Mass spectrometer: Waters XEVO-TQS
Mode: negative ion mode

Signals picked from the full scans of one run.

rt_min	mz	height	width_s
6.32	311.643	1.3e8	16
6.32	311.579	1.3e8	18
6.32	311.515	1.3e8	18
6.32	311.386	1.3e8	22
6.32	311.322	1.3e8	22
6.32	311.258	1.3e8	24
6.32	311.194	1.3e8	24
6.32	311.130	1.3e8	24
6.32	311.066	1.3e8	24
6.32	311.450	1.3e8	20
6.32	312.219	1.3e8	12
6.32	312.603	1.3e8	12
6.32	312.539	1.3e8	10
6.32	312.475	1.3e8	10
6.32	312.667	1.3e8	10
6.32	312.731	1.3e8	10
6.32	312.795	1.1e8	10
6.32	310.554	1.0e8	10
6.32	312.859	1.0e8	10
6.32	312.987	9.6e7	10
6.32	313.307	9.3e7	10
6.32	313.371	9.3e7	10
6.32	312.923	9.2e7	10
6.32	313.179	9.0e7	10
6.32	313.051	8.9e7	10
6.32	313.243	8.8e7	10
6.32	313.435	8.6e7	10
6.32	313.115	8.5e7	10
6.32	313.564	7.6e7	10
6.32	313.499	7.4e7	10
6.32	313.628	7.1e7	8
6.32	313.692	4.9e7	8
6.32	310.490	3.9e7	10
6.32	440.982	3.5e7	12
6.32	441.110	3.4e7	12
6.32	313.756	3.1e7	8
6.32	441.046	3.0e7	12
6.32	440.854	3.0e7	12
6.32	441.366	3.0e7	10
6.32	441.430	2.9e7	12
6.32	441.302	2.9e7	12
6.32	441.238	2.8e7	10
6.32	440.662	2.5e7	8
6.32	441.558	2.5e7	8
6.32	310.426	2.5e7	12
6.32	441.494	2.5e7	12
6.32	313.884	2.2e7	8
6.32	313.948	2.0e7	10
6.32	314.076	1.9e7	10
6.32	313.820	1.9e7	10
6.32	314.268	1.8e7	6
6.32	314.012	1.6e7	10
6.32	314.396	1.6e7	10
6.32	314.204	1.6e7	12
6.36	310.618	1.3e8	12
6.36	312.091	1.3e8	12
6.36	312.027	1.3e8	12
6.36	311.963	1.3e8	12
6.36	311.899	1.3e8	12
6.36	311.835	1.3e8	12
6.36	311.771	1.3e8	12
6.36	311.707	1.3e8	14
6.36	312.155	1.3e8	12
6.36	312.283	1.3e8	12
6.36	312.347	1.3e8	12
6.36	312.411	1.3e8	12
6.36	174.927	6.7e7	35
6.36	440.918	3.3e7	10
6.36	441.174	3.1e7	10
6.36	175.376	3.0e7	35
6.36	174.415	2.7e7	24
6.36	440.790	2.7e7	10
6.36	440.726	2.5e7	10
6.36	441.622	2.3e7	8
6.36	175.440	1.9e7	24
6.36	440.598	1.7e7	10
6.36	441.686	1.6e7	10
6.36	147.006	1.5e7	35
6.36	310.362	1.5e7	10
6.39	175.055	6.7e7	33
6.39	174.991	6.6e7	31
6.39	174.863	6.3e7	33
6.39	174.543	4.7e7	31
6.39	146.686	1.5e7	33
6.42	175.184	6.5e7	33
6.42	174.799	6.5e7	37
6.42	175.120	6.3e7	33
6.42	175.248	5.7e7	31
6.42	174.671	5.5e7	37
6.42	174.607	5.3e7	33
6.42	175.312	4.6e7	29
6.42	174.479	3.8e7	33
6.42	304.727	1.5e7	16
6.46	174.735	5.7e7	39
6.49	325.025	1.3e8	27
6.49	324.961	1.3e8	27
6.53	325.345	1.3e8	24
6.53	325.281	1.3e8	24
6.53	325.217	1.3e8	27
6.53	325.153	1.3e8	27
6.53	325.089	1.3e8	27
6.53	324.897	1.3e8	27
6.53	327.843	3.1e7	8
6.53	327.907	2.6e7	8
6.53	327.971	2.3e7	8
6.53	328.355	1.8e7	10
6.53	328.483	1.8e7	8
6.53	324.321	1.6e7	12
6.56	324.833	1.3e8	27
6.56	324.769	1.3e8	24
6.56	324.705	1.3e8	20
6.56	324.641	1.3e8	16
6.56	325.409	1.3e8	24
6.56	326.434	1.3e8	12
6.56	326.370	1.3e8	12
6.56	326.306	1.3e8	12
6.56	326.242	1.3e8	12
6.56	326.178	1.3e8	12
6.56	326.114	1.3e8	12
6.56	326.050	1.3e8	12
6.56	325.986	1.3e8	12
6.56	325.922	1.3e8	12
6.56	325.858	1.3e8	12
6.56	326.690	1.3e8	10
6.56	325.794	1.3e8	14
6.56	325.730	1.3e8	16
6.56	325.665	1.3e8	18
6.56	326.562	1.3e8	10
6.56	326.626	1.3e8	10
6.56	325.601	1.3e8	20
6.56	325.537	1.3e8	22
6.56	325.473	1.3e8	24
6.56	326.498	1.3e8	10
6.56	326.754	1.3e8	10
6.56	326.818	1.3e8	8
6.56	326.946	1.3e8	8
6.56	326.882	1.3e8	8
6.56	324.577	1.2e8	10
6.56	327.266	1.2e8	10
6.56	327.138	1.2e8	10
6.56	327.074	1.2e8	10
6.56	327.010	1.2e8	8
6.56	327.202	1.2e8	10
6.56	327.394	1.1e8	8
6.56	327.330	1.1e8	8
6.56	327.458	1.0e8	8
6.56	327.522	9.7e7	8
6.56	327.586	7.7e7	8
6.56	327.650	6.8e7	8
6.56	324.513	6.1e7	10
6.56	327.715	5.1e7	10
6.56	455.004	4.3e7	10
6.56	327.779	4.2e7	8
6.56	455.196	3.8e7	8
6.56	455.068	3.8e7	10
6.56	454.940	3.6e7	10
6.56	455.132	3.6e7	10
6.56	455.260	3.4e7	10
6.56	454.812	3.3e7	10
6.56	454.876	3.2e7	10
6.56	454.748	3.1e7	10
6.56	455.388	3.1e7	10
6.56	455.324	3.0e7	10
6.56	324.449	3.0e7	12
6.56	455.580	2.8e7	10
6.56	455.452	2.7e7	10
6.56	455.516	2.4e7	10
6.56	454.620	2.4e7	10
6.56	455.644	2.4e7	10
6.56	454.684	2.1e7	10
6.56	324.385	2.0e7	12
6.56	455.708	2.0e7	10
6.56	328.227	2.0e7	8
6.56	328.291	1.9e7	8
6.56	423.182	1.8e7	12
6.56	328.035	1.7e7	10
6.76	340.585	1.3e8	8
6.76	340.649	1.2e8	8
6.76	340.777	9.4e7	8
6.76	341.097	6.6e7	8
6.76	341.225	6.5e7	8
6.76	341.289	6.4e7	8
6.76	341.353	6.1e7	8
6.76	341.417	5.8e7	8
6.76	341.481	5.5e7	8
6.76	341.673	4.1e7	8
6.76	338.536	3.7e7	8
6.76	341.737	3.0e7	10
6.76	341.801	2.3e7	12
6.76	338.472	2.0e7	10
6.76	341.865	2.0e7	8
6.76	468.962	1.9e7	10
6.76	468.898	1.7e7	10
6.80	339.368	1.3e8	16
6.80	339.432	1.3e8	18
6.80	339.496	1.3e8	14
6.80	339.560	1.3e8	14
6.80	339.624	1.3e8	14
6.80	339.688	1.3e8	14
6.80	339.752	1.3e8	12
